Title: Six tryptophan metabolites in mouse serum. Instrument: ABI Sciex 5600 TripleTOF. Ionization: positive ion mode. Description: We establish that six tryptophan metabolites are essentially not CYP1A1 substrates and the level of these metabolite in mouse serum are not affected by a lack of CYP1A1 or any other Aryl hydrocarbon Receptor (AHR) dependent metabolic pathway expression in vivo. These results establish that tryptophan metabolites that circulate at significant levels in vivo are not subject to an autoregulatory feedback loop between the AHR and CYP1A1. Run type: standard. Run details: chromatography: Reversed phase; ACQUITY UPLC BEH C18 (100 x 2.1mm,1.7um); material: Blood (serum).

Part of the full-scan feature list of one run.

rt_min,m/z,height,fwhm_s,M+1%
18.61,788.0324,6.6e3,69,77
18.61,770.0609,6.5e3,78,-
18.61,782.0639,6.2e3,45,-
18.61,796.5806,5.8e3,64,79
18.61,789.0345,3.0e3,19,-
18.61,796.5208,2.5e3,21,-
18.61,752.5579,1.6e3,21,-
18.61,825.5499,1.5e3,19,-
18.61,842.5851,1.3e3,14,-
18.65,759.5045,3.5e3,19,-
18.69,771.0646,5.5e3,33,48
18.69,758.1962,5.3e3,17,-
18.69,775.5759,2.7e3,36,-
18.69,795.6120,2.7e3,21,-
18.69,757.6261,2.3e3,31,-
18.69,339.1839,1.7e3,24,-
18.73,819.5996,5.7e3,29,-
18.73,337.1672,5.6e3,135,-
18.73,785.5267,2.9e3,17,-
18.73,790.5342,2.9e3,24,-
18.73,821.5806,2.4e3,12,-
18.73,862.5025,2.4e3,7,-
18.73,826.5532,2.0e3,17,-
18.77,792.5619,6.8e3,10,-
18.77,479.3318,6.7e3,45,-
18.77,747.5729,4.6e3,43,76
18.77,798.5360,3.9e3,38,79
18.77,812.6075,3.5e3,33,-
18.77,798.6033,3.3e3,43,-
18.77,783.0586,2.9e3,17,-
18.77,788.5882,2.8e3,19,-
18.77,452.3944,2.6e3,21,-
18.77,653.4270,2.2e3,17,-
18.77,785.0373,2.1e3,14,-
18.77,786.5448,1.9e3,19,-
18.77,420.2559,1.6e3,21,-
18.81,756.1572,1.3e4,81,-
18.81,781.0576,5.6e3,62,-
18.81,758.6916,4.1e3,14,-
18.81,809.6444,2.3e3,17,-
18.81,392.7790,2.0e3,43,-
18.81,765.5397,1.8e3,19,-
18.85,758.4121,3.2e3,12,-
18.85,860.4956,2.8e3,33,69
18.85,408.2529,2.7e3,33,-
18.85,826.5939,2.1e3,19,-
18.85,811.5342,2.1e3,24,-
18.85,718.5730,1.6e3,10,-
18.89,758.4403,4.7e3,14,-
18.89,775.5658,4.5e3,12,-
18.89,732.5551,3.1e3,10,-
18.89,768.5955,2.8e3,24,-
18.89,409.2492,2.4e3,12,-
18.89,821.6150,1.5e3,19,-
18.93,778.0448,6.6e3,29,94
18.93,792.5496,6.3e3,17,-
18.93,789.5439,5.3e3,40,65
18.93,811.5922,4.7e3,24,-
18.93,791.5465,4.5e3,26,-
18.93,706.4813,3.3e3,17,-
18.93,790.5696,2.8e3,17,-
18.93,813.0463,2.7e3,36,-
18.93,794.5457,2.4e3,36,-
18.93,736.5810,2.2e3,19,-
18.93,650.4405,2.1e3,33,-
18.93,837.6062,1.9e3,24,-
18.93,407.2570,1.7e3,26,-
18.97,746.5693,7.9e3,55,-
18.97,758.1619,7.4e3,21,104
18.97,399.7688,7.3e3,40,44
18.97,831.5672,3.8e3,33,-
18.97,772.0758,3.8e3,21,-
18.97,406.7482,3.5e3,26,-
18.97,757.6138,2.9e3,21,-
18.97,788.5359,2.9e3,19,-
18.97,750.5521,2.6e3,21,-
18.97,842.5215,2.5e3,55,-
18.97,707.4656,2.1e3,29,-
18.97,748.5202,1.8e3,19,-
18.97,809.6641,1.6e3,14,-
18.97,480.3363,1.4e3,24,-
19.01,759.5727,1.7e6,97,-
19.01,770.5657,8.8e3,45,45
19.01,744.5550,7.4e3,31,62
19.01,756.5513,6.8e3,19,-
19.01,820.6041,5.3e3,14,-
19.01,796.5360,3.6e3,14,-
19.01,411.7703,3.4e3,29,-
19.01,850.5575,3.2e3,17,-
19.01,802.5880,2.8e3,19,-
19.01,849.5335,1.6e3,24,-
19.01,309.1296,1.3e3,24,-
19.05,782.5689,2.5e5,52,46
19.05,390.7730,6.9e3,76,66
19.05,790.5471,5.8e3,29,-
19.05,383.3674,4.3e3,59,-
19.05,411.2635,2.8e3,38,-
19.05,775.5855,1.8e3,10,-
19.09,804.5514,1.4e4,48,54
19.09,757.5596,6.2e3,45,-
19.09,783.0657,3.5e3,21,-
19.09,770.6032,3.2e3,21,-
19.09,824.5886,2.7e3,14,-
19.09,744.5761,2.4e3,19,-
19.09,419.7488,2.2e3,33,-
19.09,745.5930,2.0e3,10,-
19.09,403.2769,1.9e3,19,-
19.13,398.7621,1.8e4,40,48
19.13,771.0688,5.8e3,14,-
19.13,792.5511,5.5e3,14,69
19.13,848.5338,4.6e3,12,-
19.13,857.5929,3.0e3,26,-
19.13,757.5635,2.9e3,17,-
19.13,410.7643,2.8e3,29,-
19.13,799.5580,2.2e3,19,-
19.13,838.5046,1.7e3,12,-
19.13,783.0756,1.5e3,21,-
19.13,872.5594,1.4e3,29,-
19.17,756.1788,4.1e3,14,-
19.17,410.7595,3.8e3,14,-
19.17,791.0502,3.3e3,45,117
19.17,411.7664,2.3e3,12,-
19.17,392.2805,2.1e3,26,-
19.17,402.7765,2.0e3,21,-
19.17,856.5744,1.9e3,19,-
19.21,795.0340,1.7e3,12,-
19.21,776.5806,1.5e3,31,-
19.21,786.0295,1.4e3,12,-
19.21,384.3690,1.3e3,19,-
19.25,880.4755,3.2e3,14,61
19.25,788.5516,1.8e3,17,-
19.29,406.7499,2.8e3,24,74
19.52,241.8840,7.2e3,17,20
19.52,213.8885,1.4e3,19,-
19.64,122.9638,1.4e4,29,-
19.64,81.9372,3.2e3,26,8
19.64,109.9434,1.3e3,24,-
19.68,246.8623,4.1e3,21,9
19.68,363.7899,2.4e3,21,19
19.68,287.8883,2.2e3,21,-
